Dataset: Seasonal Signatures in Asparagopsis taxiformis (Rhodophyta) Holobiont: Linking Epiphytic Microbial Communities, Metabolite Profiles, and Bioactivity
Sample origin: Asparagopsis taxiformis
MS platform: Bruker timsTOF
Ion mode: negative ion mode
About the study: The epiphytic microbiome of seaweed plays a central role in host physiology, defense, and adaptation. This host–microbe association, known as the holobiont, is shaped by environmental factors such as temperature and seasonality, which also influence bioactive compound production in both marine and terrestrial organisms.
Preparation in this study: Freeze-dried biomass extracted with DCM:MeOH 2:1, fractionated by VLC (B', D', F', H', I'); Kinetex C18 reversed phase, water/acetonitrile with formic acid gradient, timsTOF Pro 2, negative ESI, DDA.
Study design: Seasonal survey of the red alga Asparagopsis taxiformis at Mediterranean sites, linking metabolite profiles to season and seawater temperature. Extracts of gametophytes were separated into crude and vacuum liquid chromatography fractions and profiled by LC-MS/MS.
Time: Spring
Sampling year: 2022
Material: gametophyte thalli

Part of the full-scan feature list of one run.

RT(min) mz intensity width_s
12.02 339.0031 1.4e3 12
12.02 300.8106 1.3e3 21
12.04 239.8713 2.2e3 18
12.06 237.8715 3.6e3 16
12.06 325.3116 3.3e3 13
12.06 238.8702 3.2e3 16
12.06 156.8950 1.9e3 16
12.06 159.8939 1.8e3 20
12.06 188.9055 1.4e3 9
12.08 176.8954 6.1e3 65
12.08 392.8552 3.2e3 30
12.08 162.8936 3.1e3 21
12.08 242.8734 2.4e3 16
12.09 234.8724 3.5e3 14
12.11 160.8928 2.1e3 19
12.11 164.8957 1.3e3 12
12.13 178.9032 5.7e3 50
12.13 368.8494 1.8e3 38
12.13 428.8617 1.6e3 14
12.13 158.8932 1.3e3 10
12.13 362.8911 1.3e3 16
12.17 350.8396 4.6e3 39
12.17 416.8420 3.0e3 43
12.17 293.1762 1.2e3 20
12.19 416.8994 2.3e3 38
12.19 401.8710 2.1e3 25
12.19 428.8373 1.6e3 14
12.19 474.8493 1.4e3 7
12.20 100.9858 5.5e3 53
12.20 375.8551 2.4e3 28
12.20 403.8231 1.6e3 13
12.20 394.8525 1.4e3 24
12.20 640.7834 1.2e3 10
12.22 612.7978 5.3e3 23
12.22 602.7612 1.3e3 15
12.24 347.8870 3.3e3 24
12.24 562.7689 2.2e3 34
12.24 395.8512 1.8e3 19
12.24 423.8190 1.7e3 20
12.24 562.8009 1.6e3 17
12.24 580.8132 1.4e3 17
12.26 390.8317 4.8e3 37
12.26 546.8257 3.9e3 21
12.26 367.8832 3.2e3 23
12.26 166.9576 1.5e3 26
12.27 272.8838 6.2e3 86
12.27 456.8349 2.4e3 39
12.27 824.7251 2.3e3 22
12.27 718.7618 2.0e3 18
12.29 456.8041 4.9e3 35
12.29 192.9115 3.2e3 47
12.29 270.9427 1.8e3 61
12.29 482.8718 1.7e3 19
12.31 376.9071 2.8e3 41
12.31 246.9430 2.1e3 42
12.31 417.8621 1.4e3 14
12.32 156.9211 3.9e3 60
12.32 496.7964 2.7e3 36
12.32 522.8063 2.0e3 28
12.32 273.8836 1.6e3 64
12.34 284.8677 5.1e3 44
12.34 144.9756 4.7e3 45
12.34 140.9783 3.7e3 54
12.34 162.9602 3.6e3 43
12.34 310.8781 2.3e3 56
12.34 310.9354 1.9e3 58
12.34 540.8206 1.5e3 35
12.36 350.8701 3.0e3 45
12.36 384.8764 1.7e3 13
12.36 474.8488 1.2e3 6
12.36 476.8372 1.2e3 13
12.41 244.9062 2.1e3 55
12.43 436.8441 1.7e3 38
12.44 370.8727 2.1e3 78
12.46 141.0170 4.3e3 121
12.46 434.8548 2.1e3 49
12.50 227.2020 1.2e3 6
12.51 204.9134 2.4e3 72
12.51 204.9710 1.7e3 41
12.56 220.9145 1.7e3 46
12.58 199.1704 1.4e3 44
12.70 330.8800 1.3e3 20
12.75 118.9516 1.3e3 13
12.77 224.9162 2.0e3 80
12.79 264.9088 2.5e3 86
12.80 304.9018 1.1e3 13
12.82 158.9432 1.1e3 6
12.98 310.8782 1.6e3 14
13.15 244.9063 1.1e3 6
13.30 201.0257 1.4e3 7
13.35 217.0035 3.5e3 46
13.49 288.8875 1.6e3 24
13.49 310.9357 1.5e3 10
13.51 328.8804 3.9e3 46
13.51 420.1880 2.6e3 4
13.52 394.8516 3.3e3 43
13.54 434.8459 1.9e3 37
13.54 156.9436 1.5e3 21
13.56 306.8978 1.4e3 26
13.58 500.8158 1.6e3 23
13.60 440.8606 3.0e3 30
13.60 416.8421 1.6e3 41
13.60 376.9075 1.5e3 20
13.62 222.9153 3.6e3 64
13.62 506.8326 2.0e3 33
13.62 270.9431 1.5e3 38
13.62 456.8346 1.4e3 7
13.66 310.8781 2.2e3 46
13.68 144.9650 4.0e3 12
13.68 204.9134 2.6e3 46
13.70 299.0449 4.7e3 12
13.70 350.8708 2.6e3 43
13.70 512.9813 1.6e3 8
13.72 301.0525 4.7e3 9
13.72 339.0035 3.9e3 11
13.72 407.0167 2.4e3 8
13.72 341.0459 2.0e3 6
13.72 321.0812 1.8e3 8
13.72 343.0630 1.6e3 5
13.74 221.0675 6.3e3 9
13.76 220.1470 4.4e3 6
13.76 315.1581 3.8e3 5
13.80 166.9577 1.7e3 23
13.82 244.9063 2.2e3 48
13.82 261.0264 1.5e3 10
13.82 255.2336 1.4e3 11
13.84 390.8321 2.3e3 41
13.84 161.1005 1.8e3 13
13.84 300.8109 1.7e3 18
13.85 288.8881 1.5e3 14
13.85 237.0989 1.5e3 7
13.87 456.8037 1.9e3 25
13.87 220.9143 1.5e3 29
13.87 156.9435 1.4e3 6
13.87 260.8492 1.1e3 8
13.89 350.8398 3.1e3 38
13.89 209.1547 1.8e3 4
13.91 178.9033 6.4e3 42
13.92 277.1845 4.6e3 8
13.94 221.1552 6.1e3 7
13.94 156.9212 4.7e3 47
13.94 284.8679 3.6e3 40
13.94 292.1928 3.3e3 5
13.98 206.1551 3.0e3 6
13.98 286.8912 1.8e3 34
14.00 291.2005 3.1e3 8
14.00 180.9263 1.6e3 38
14.02 311.1694 2.6e3 5
14.02 352.8629 2.0e3 37
14.07 305.2158 2.0e3 7
14.09 325.1846 3.0e3 5
14.11 445.2244 1.9e3 21
14.12 461.2182 5.2e3 26
14.14 359.2622 1.2e3 11
14.16 326.3150 2.1e3 25
14.16 274.1820 1.9e3 5
14.16 115.9208 1.5e3 31
14.18 339.2006 5.9e3 7
14.18 256.8470 3.1e3 55
14.18 236.1053 1.2e3 8
14.18 327.1796 1.2e3 8
14.24 473.2825 3.6e3 5
14.26 216.8542 3.4e3 53
14.27 443.1419 2.0e3 44
14.31 199.1705 3.4e3 10
14.31 383.1750 1.5e3 19
14.33 429.2475 2.8e3 44
14.35 419.1516 3.1e3 22
14.35 719.3184 2.2e3 41
14.35 421.1491 2.0e3 11
14.35 430.2160 1.2e3 6
14.36 391.3111 1.2e3 5
14.38 174.8874 3.6e3 34
14.38 467.2308 3.0e3 34
14.38 475.3864 2.0e3 22
14.40 327.1795 1.2e3 6
14.42 641.5736 5.9e3 33
14.42 519.3911 3.5e3 24
14.42 225.1862 2.7e3 4
14.42 489.2679 1.2e3 6
14.43 533.4066 7.0e3 32
14.43 351.3271 3.3e3 22
14.43 533.3523 3.2e3 33
14.43 375.2937 2.8e3 32
14.43 453.2711 2.6e3 25
14.43 172.8432 1.6e3 42
14.45 687.5787 3.8e3 28
14.45 703.5972 2.5e3 31
14.45 339.2367 1.3e3 12
14.45 100.9262 1.3e3 13
14.45 365.2190 1.3e3 11
14.45 236.1057 1.1e3 7
14.47 100.9337 4.7e3 33
14.47 343.2679 1.8e3 37
14.47 520.3932 1.5e3 18
14.47 512.3618 1.4e3 16
14.47 643.5763 1.4e3 14
14.49 718.3153 7.1e3 40
14.49 467.2871 6.4e3 37
14.49 534.4095 3.2e3 31
